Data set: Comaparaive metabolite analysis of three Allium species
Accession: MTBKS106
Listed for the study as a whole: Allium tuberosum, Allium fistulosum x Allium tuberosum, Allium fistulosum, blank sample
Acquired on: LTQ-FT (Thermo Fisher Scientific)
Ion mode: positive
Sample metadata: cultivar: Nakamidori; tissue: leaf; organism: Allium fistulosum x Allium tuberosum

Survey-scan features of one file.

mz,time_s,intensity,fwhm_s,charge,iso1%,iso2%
811.890,70,1.7e4,24,-,-,-
541.283,70,1.7e4,32,-,-,-
267.952,73,6.2e4,8,-,-,-
311.002,78,1.2e5,30,1,7,-
265.954,79,6.7e4,8,-,-,-
811.377,81,3.5e4,29,-,-,-
609.314,81,2.9e4,39,-,-,-
307.993,81,2.0e4,6,-,-,-
818.968,81,1.6e4,9,-,-,-
376.040,84,8.8e4,20,-,-,-
380.033,84,3.0e4,30,-,-,-
307.997,85,3.9e4,18,1,17,-
609.312,93,2.2e4,6,-,-,-
821.398,97,1.6e4,18,2,135,-
265.954,99,5.7e4,11,-,-,-
311.998,105,1.6e4,12,-,-,-
312.998,109,2.2e4,36,-,-,-
376.038,114,7.5e4,24,-,-,-
265.954,116,6.8e4,32,-,-,-
380.033,116,3.3e4,21,-,-,-
235.183,116,3.2e4,6,-,-,-
307.997,123,3.5e4,11,-,-,-
821.409,123,1.6e4,82,-,-,-
376.039,131,1.2e5,26,1,11,-
265.954,131,1.0e5,12,-,-,-
811.390,131,6.0e4,9,-,-,-
380.033,131,4.7e4,14,-,-,-
541.283,131,3.6e4,6,-,-,-
553.932,131,2.8e4,14,-,-,-
814.974,131,2.2e4,17,-,-,-
571.330,131,2.2e4,11,-,-,-
810.476,131,2.2e4,12,1,34,-
478.988,131,2.0e4,9,-,-,-
553.589,131,1.9e4,12,-,-,-
830.896,131,1.7e4,26,-,-,-
311.001,135,7.2e4,9,-,-,-
267.951,137,5.1e4,8,-,-,-
415.198,144,2.0e4,14,-,-,-
818.969,144,1.9e4,77,-,-,-
984.317,144,1.8e4,44,-,-,-
818.417,153,1.1e5,6,2,84,-
570.327,153,1.0e5,6,2,74,-
267.951,153,9.1e4,18,-,-,-
810.844,153,7.9e4,6,-,-,-
309.993,153,6.7e4,12,-,-,-
380.033,153,5.5e4,36,-,-,-
313.992,153,4.5e4,10,-,-,-
810.955,153,4.4e4,7,2,56,-
553.931,153,4.4e4,6,-,-,-
1101.667,153,4.0e4,62,-,-,-
480.985,153,3.5e4,6,-,-,-
553.254,153,3.4e4,6,-,-,-
534.938,153,3.3e4,4,-,-,-
834.413,153,3.3e4,6,-,-,-
540.605,153,3.1e4,9,3,67,-
811.942,153,3.1e4,6,-,-,-
812.921,153,2.6e4,6,-,-,-
830.896,153,2.6e4,11,-,-,-
547.937,153,2.4e4,21,3,63,-
269.948,153,2.4e4,18,-,-,-
415.450,153,2.3e4,9,-,-,-
810.307,153,2.3e4,8,2,96,-
810.979,153,2.2e4,6,-,-,-
1115.022,153,2.1e4,33,-,-,-
415.199,153,2.1e4,8,-,-,-
570.318,153,2.0e4,9,-,-,-
1185.656,153,2.0e4,20,-,-,-
811.878,153,1.9e4,20,-,-,-
812.977,153,1.8e4,27,-,-,-
579.272,153,1.8e4,26,-,-,-
554.266,153,1.8e4,12,-,-,-
379.039,153,1.8e4,47,-,-,-
1254.541,153,1.7e4,24,-,-,-
267.953,153,1.6e4,12,-,-,-
810.295,153,1.6e4,9,2,140,-
553.932,162,2.1e4,38,-,-,-
311.002,164,7.6e4,21,-,-,-
1119.731,165,1.6e4,73,-,-,-
312.999,179,2.7e4,32,-,-,-
540.606,179,1.6e4,23,-,-,-
267.952,184,6.5e4,9,-,-,-
236.185,184,4.6e4,9,-,-,-
265.954,185,6.4e4,32,-,-,-
307.997,185,3.9e4,30,-,-,-
236.184,187,5.0e4,9,-,-,-
548.271,191,1.6e4,50,-,-,-
265.954,193,9.6e4,9,-,-,-
376.039,193,9.4e4,12,-,-,-
267.951,193,7.9e4,12,-,-,-
810.481,193,1.9e4,14,1,29,-
829.876,193,1.6e4,21,-,-,-
553.932,197,1.7e4,12,-,-,-
311.002,199,5.3e4,8,-,-,-
376.039,205,7.9e4,35,-,-,-
236.185,205,4.4e4,12,-,-,-
265.955,206,5.1e4,9,-,-,-
265.954,212,5.9e4,15,-,-,-
310.001,212,3.6e4,8,-,-,-
311.001,217,5.9e4,15,-,-,-
265.954,225,5.9e4,6,-,-,-
